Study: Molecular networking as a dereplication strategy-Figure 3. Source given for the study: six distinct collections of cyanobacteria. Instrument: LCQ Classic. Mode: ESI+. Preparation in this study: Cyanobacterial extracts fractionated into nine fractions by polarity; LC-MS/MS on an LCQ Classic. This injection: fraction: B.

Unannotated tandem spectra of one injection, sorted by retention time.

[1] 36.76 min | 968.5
intense [> 30 %]	953.4; 952.5; 936.4
moderate [10–30 %]	937.5
faint [≤ 10 %]	968.4; 951.7; 939.3; 938.4; 935.3; 920.5; 889.5; 796.4; 795.3; 780.5; 779.4; 606.3; 544.3

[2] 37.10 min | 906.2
intense [> 30 %]	906.5; 890.3; 731.9; 559.3
moderate [10–30 %]	891.3; 850.3; 849.4; 733.2; 560.2; 558.3; 401.9; 387.1
faint [≤ 10 %]	889.3; 887.2; 876.2; 875.0; 860.2; 848.2; 841.0; 835.4; 804.5; 755.2; 739.6; 730.6; 717.3; 686.4; 646.2; 626.6; 562.3; 545.1; 489.8; 389.3; 385.9; 385.1; 371.1; 363.1

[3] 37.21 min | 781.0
intense [> 30 %]	614.0; 446.9; 426.8; 415.0
moderate [10–30 %]	781.3; 765.3; 582.1; 581.5; 467.1; 466.1; 428.8; 427.5; 396.8; 381.2; 373.0; 340.9
faint [≤ 10 %]	764.3; 614.9; 613.2; 595.8; 564.0; 552.1; 520.1; 517.8; 487.2; 483.6; 475.7; 464.4; 435.4; 413.1; 403.4; 380.1; 379.0; 362.6; 339.0; 335.3

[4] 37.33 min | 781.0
intense [> 30 %]	614.0; 447.0; 426.8; 415.0; 373.0
moderate [10–30 %]	781.3; 765.3; 582.1; 508.2; 466.9; 462.0; 435.4; 413.2; 381.5; 341.2
faint [≤ 10 %]	764.2; 762.9; 715.6; 624.1; 614.9; 608.1; 607.3; 598.4; 539.8; 519.9; 465.6; 448.9; 428.9; 427.8; 416.6; 380.6; 354.9; 338.9; 333.6; 324.6; 250.9

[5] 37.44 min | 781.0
intense [> 30 %]	613.9; 467.1; 447.0; 426.8; 415.0; 373.0
moderate [10–30 %]	582.1; 520.2; 379.3; 339.1
faint [≤ 10 %]	781.2; 765.6; 764.3; 720.3; 700.1; 615.1; 595.9; 568.0; 539.9; 468.4; 465.5; 452.8; 435.5; 434.7; 428.8; 412.8; 395.1; 381.4; 377.3; 376.6; 371.3; 361.7; 355.2; 341.0; 295.0; 293.1

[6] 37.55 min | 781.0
intense [> 30 %]	614.0; 466.9; 447.0; 426.8; 415.0; 372.9
moderate [10–30 %]	595.9; 582.0; 520.1; 435.3; 428.9; 396.8; 341.0; 339.0
faint [≤ 10 %]	780.7; 765.2; 764.1; 702.5; 626.9; 613.2; 608.0; 551.7; 465.6; 455.2; 449.2; 434.1; 413.0; 411.4; 395.0; 389.4; 381.1; 379.6; 355.0; 333.3; 293.1; 263.0

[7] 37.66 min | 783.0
intense [> 30 %]	616.0; 614.9; 469.1; 449.0; 448.0; 447.0; 428.9; 427.9; 417.0; 414.9
moderate [10–30 %]	767.1; 613.9; 584.0; 582.0; 466.9; 426.8; 415.7; 413.6; 383.0; 375.0; 373.9; 373.0
faint [≤ 10 %]	766.4; 764.9; 597.6; 580.9; 467.9; 429.8; 410.1; 396.9; 381.6; 381.0; 343.2; 341.0; 339.3; 334.9

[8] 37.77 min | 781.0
intense [> 30 %]	614.0; 467.1; 447.0; 426.8; 415.0; 373.0
moderate [10–30 %]	781.3; 582.1; 539.9; 520.2; 428.8; 413.0; 381.4; 379.4; 341.0; 339.1
faint [≤ 10 %]	765.2; 764.2; 762.9; 595.6; 584.0; 583.1; 579.9; 552.0; 466.1; 463.5; 435.1; 403.6; 396.9; 394.9; 380.8; 326.1; 323.1; 320.9; 295.1; 292.9

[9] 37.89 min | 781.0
intense [> 30 %]	613.9; 446.9; 426.8; 415.0; 373.0
moderate [10–30 %]	582.1; 520.2; 466.6; 413.2; 340.9
faint [≤ 10 %]	765.6; 764.6; 763.8; 763.0; 735.3; 580.1; 552.1; 550.2; 540.8; 540.0; 508.0; 467.3; 465.7; 449.1; 434.9; 428.8; 412.3; 396.8; 394.9; 380.8; 379.2; 354.8; 342.0; 339.2; 333.5; 320.9

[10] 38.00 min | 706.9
intense [> 30 %]	539.9; 538.9; 372.9; 371.0
moderate [10–30 %]	538.0; 428.8; 413.6; 372.0; 339.0
faint [≤ 10 %]	707.2; 692.2; 673.1; 580.3; 578.9; 507.8; 506.8; 505.9; 468.9; 467.9; 466.6; 445.1; 435.4; 427.9; 426.8; 411.6; 410.7; 381.2; 377.3; 375.9; 354.1; 341.0; 340.1; 338.0; 321.0; 285.0; 278.8

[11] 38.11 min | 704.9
intense [> 30 %]	537.9; 371.0
moderate [10–30 %]	426.7; 339.0
faint [≤ 10 %]	705.2; 690.4; 578.3; 577.5; 536.7; 506.1; 505.4; 504.0; 496.6; 492.2; 467.0; 465.8; 443.9; 435.3; 411.7; 411.0; 407.1; 403.6; 396.6; 394.5; 387.1; 379.5; 378.7; 377.4; 376.6; 369.8; 362.8; 358.0; 352.9; 337.0; 325.0; 269.8

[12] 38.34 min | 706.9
intense [> 30 %]	539.9; 539.0; 428.8; 427.8; 373.0; 371.9; 370.9
moderate [10–30 %]	580.2; 579.3; 537.9; 508.2; 507.0; 468.5; 467.4; 426.8; 413.8; 413.0; 379.0; 340.2; 338.9; 338.1
faint [≤ 10 %]	707.1; 691.3; 648.0; 578.2; 506.1; 469.3; 464.5; 445.4; 437.0; 405.7; 394.9; 353.8; 341.0; 336.9; 320.9
